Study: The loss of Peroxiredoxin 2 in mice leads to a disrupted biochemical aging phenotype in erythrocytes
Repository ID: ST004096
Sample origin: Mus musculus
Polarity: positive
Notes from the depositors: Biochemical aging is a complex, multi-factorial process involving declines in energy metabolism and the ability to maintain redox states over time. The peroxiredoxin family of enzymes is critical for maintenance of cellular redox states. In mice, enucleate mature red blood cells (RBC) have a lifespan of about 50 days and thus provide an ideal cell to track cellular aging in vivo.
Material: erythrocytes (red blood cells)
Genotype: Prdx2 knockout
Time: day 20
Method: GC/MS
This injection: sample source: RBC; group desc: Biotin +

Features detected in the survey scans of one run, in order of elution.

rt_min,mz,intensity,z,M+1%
3.02,231.2,8.7e4,-,-
3.03,251.2,1.2e5,-,-
3.03,229.5,8.5e4,-,-
3.03,250.3,7.0e4,-,-
3.05,209.1,2.0e5,-,-
3.05,203.2,1.9e5,-,-
3.05,202.4,1.5e5,-,-
3.05,215.0,9.4e4,-,-
3.05,211.1,6.9e4,-,-
3.07,89.4,6.6e4,-,-
3.08,283.1,6.7e4,-,-
3.09,119.7,1.2e5,-,-
3.10,241.6,1.8e5,-,-
3.10,255.9,6.3e4,-,-
3.10,166.1,1.4e5,-,-
3.10,67.0,9.0e4,-,-
3.10,177.2,8.4e4,-,-
3.10,128.8,2.4e5,-,-
3.11,105.1,1.1e5,-,-
3.11,128.1,8.5e4,-,-
3.11,153.2,6.1e4,-,-
3.12,127.7,7.7e4,-,-
3.12,170.3,6.3e4,-,-
3.12,121.8,6.1e4,-,-
3.12,175.5,6.0e4,-,-
3.13,208.9,9.4e4,-,-
3.13,114.3,6.1e4,-,-
3.13,152.0,2.4e5,-,-
3.13,68.4,9.6e4,-,-
3.13,205.1,6.4e4,-,-
3.14,256.8,1.2e5,-,-
3.15,99.3,2.1e5,-,-
3.15,98.1,9.1e4,-,-
3.15,283.1,6.9e4,-,-
3.17,143.1,1.1e5,-,-
3.17,85.2,8.6e4,-,-
3.17,159.3,6.1e4,-,-
3.17,103.0,1.6e5,-,-
3.17,83.2,6.5e4,-,-
3.17,139.0,2.5e5,-,-
3.17,67.1,2.5e5,-,-
3.17,87.1,2.1e5,-,-
3.17,115.0,2.0e5,-,-
3.17,206.5,1.8e5,-,-
3.17,95.1,1.6e5,-,-
3.17,65.1,1.6e5,-,-
3.17,51.1,1.4e5,-,-
3.17,92.2,1.4e5,-,-
3.17,144.4,1.2e5,-,-
3.17,122.9,1.1e5,-,-
3.17,184.1,9.0e4,-,-
3.17,185.3,6.1e4,-,-
3.17,109.0,5.9e4,-,-
3.18,105.0,1.5e5,-,-
3.18,66.8,9.0e4,-,-
3.18,60.2,8.6e4,-,-
3.18,113.3,6.5e4,-,-
3.19,98.9,6.9e4,-,-
3.20,91.2,6.0e4,-,-
3.20,221.3,5.8e4,-,-
3.20,115.4,1.1e5,-,-
3.21,103.0,8.8e4,-,-
3.21,50.4,6.3e4,-,-
3.23,176.3,1.0e5,-,-
3.23,96.1,1.3e5,-,-
3.24,186.3,6.2e4,-,-
3.24,79.0,1.0e5,1,9
3.25,206.2,9.8e4,-,-
3.25,66.1,1.2e5,-,-
3.26,151.2,6.3e4,-,-
3.27,283.1,7.3e4,-,-
3.27,175.2,6.4e4,-,-
3.27,145.8,9.1e4,-,-
3.28,83.2,7.1e4,-,-
3.28,117.0,2.0e5,-,-
3.28,116.1,1.2e5,-,-
3.28,158.2,9.6e4,-,-
3.29,209.1,1.1e5,-,-
3.29,68.0,1.1e5,-,-
3.29,128.1,9.6e4,-,-
3.29,54.1,8.4e4,-,-
3.29,130.2,7.2e4,-,-
3.29,102.2,6.3e4,-,-
3.29,114.0,7.7e4,-,-
3.29,115.2,7.5e4,-,-
3.29,61.1,7.3e4,-,-
3.29,151.0,5.8e4,-,-
3.30,88.1,1.3e5,-,-
3.30,118.6,5.8e4,-,-
3.31,204.1,1.8e5,-,-
3.31,142.1,8.5e4,-,-
3.32,205.8,6.8e4,-,-
3.33,56.3,1.4e5,-,-
3.34,281.0,2.0e5,-,-
3.34,99.2,1.7e5,-,-
3.34,104.2,1.1e5,-,-
3.34,98.5,8.5e4,-,-
3.36,202.6,2.2e5,-,-
3.36,70.8,1.2e5,-,-
3.37,52.1,2.5e5,-,-
3.37,132.1,2.2e5,-,-
3.37,115.0,2.0e5,-,-
3.37,144.8,1.9e5,-,-
3.37,86.7,1.9e5,-,-
3.37,144.0,1.8e5,-,-
3.37,67.0,1.4e5,-,-
3.37,113.1,1.3e5,-,-
3.37,65.1,6.9e4,-,-
3.37,53.1,6.8e4,-,-
3.37,60.9,6.8e4,-,-
3.37,186.6,6.1e4,-,-
3.37,120.0,1.9e5,-,-
3.37,206.4,1.0e5,-,-
3.37,119.2,1.0e5,-,-
3.37,177.0,6.9e4,-,-
3.38,242.1,8.3e4,-,-
3.39,85.1,2.7e5,-,-
3.39,84.1,1.6e5,-,-
3.39,98.9,1.3e5,-,-
3.39,127.6,6.7e4,-,-
3.40,141.0,7.3e4,-,-
3.40,114.1,1.8e5,-,-
3.40,67.0,1.6e5,-,-
3.40,65.5,1.6e5,-,-
3.40,280.8,1.5e5,-,-
3.40,281.4,1.3e5,-,-
3.40,88.2,8.7e4,-,-
3.41,53.1,1.1e5,-,-
3.41,141.3,1.1e5,-,-
3.41,113.4,1.0e5,-,-
3.41,98.1,1.0e5,-,-
3.41,265.2,6.6e4,-,-
3.41,95.3,6.1e4,-,-
3.41,140.1,5.9e4,-,-
3.41,156.4,1.1e5,-,-
3.41,241.1,7.6e4,-,-
3.42,206.1,1.3e5,-,-
3.42,267.1,9.9e4,-,-
3.43,221.3,6.6e4,-,-
3.43,84.4,5.8e4,-,-
3.44,128.0,1.5e5,-,-
3.44,157.2,7.6e4,-,-
3.44,128.6,1.7e5,-,-
3.44,187.0,1.0e5,-,-
3.44,283.1,8.2e4,-,-
3.44,127.5,7.6e4,-,-
3.45,282.1,1.3e5,-,-
3.45,95.9,1.1e5,-,-
3.47,205.6,5.8e4,-,-
3.47,249.0,6.4e4,-,-
3.49,170.1,2.3e5,-,-
3.49,171.0,1.7e5,-,-
3.49,146.0,1.4e5,-,-
3.49,158.1,2.7e5,-,-
3.49,132.1,2.5e5,-,-
3.49,103.0,2.1e5,-,-
3.49,97.6,1.7e5,-,-
3.49,96.7,1.3e5,-,-
3.49,83.1,1.2e5,-,-
3.49,65.8,1.0e5,-,-
3.49,128.3,1.0e5,-,-
3.49,80.3,9.8e4,-,-
3.49,159.1,9.4e4,-,-
3.49,283.1,6.6e4,1,27
3.49,98.0,2.1e5,-,-
3.49,169.1,1.1e5,-,-
3.49,127.7,9.4e4,-,-
3.49,142.1,7.3e4,-,-
3.49,167.7,7.0e4,-,-
3.50,237.1,1.1e5,-,-
3.50,51.0,7.9e4,-,-
3.50,63.8,6.4e4,-,-
3.51,282.1,9.8e4,-,-
3.51,111.2,8.4e4,-,-
3.51,68.2,2.7e5,-,-
3.51,67.1,1.4e5,-,-
3.51,52.1,1.2e5,-,-
3.52,178.2,1.6e5,-,-
3.52,179.2,7.1e4,-,-
3.53,177.9,1.6e5,-,-
3.53,150.7,1.0e5,-,-
3.53,151.2,2.7e5,-,-
3.53,162.2,1.8e5,-,-
3.53,150.1,8.5e4,-,-
3.53,152.1,7.0e4,-,-
3.54,132.5,7.3e4,-,-
3.54,221.1,6.2e4,-,-
3.54,186.1,8.7e4,-,-
3.54,185.3,5.9e4,-,-
3.54,154.6,2.0e5,-,-
3.54,139.2,7.3e4,-,-
3.55,79.0,1.2e5,-,-
3.55,127.0,8.3e4,-,-
3.55,81.1,7.5e4,-,-
3.55,132.0,6.0e4,-,-
3.55,125.4,5.8e4,-,-
3.55,53.1,2.4e5,-,-
3.55,82.0,1.8e5,-,-
3.55,126.1,1.7e5,-,-
3.55,83.0,1.6e5,-,-
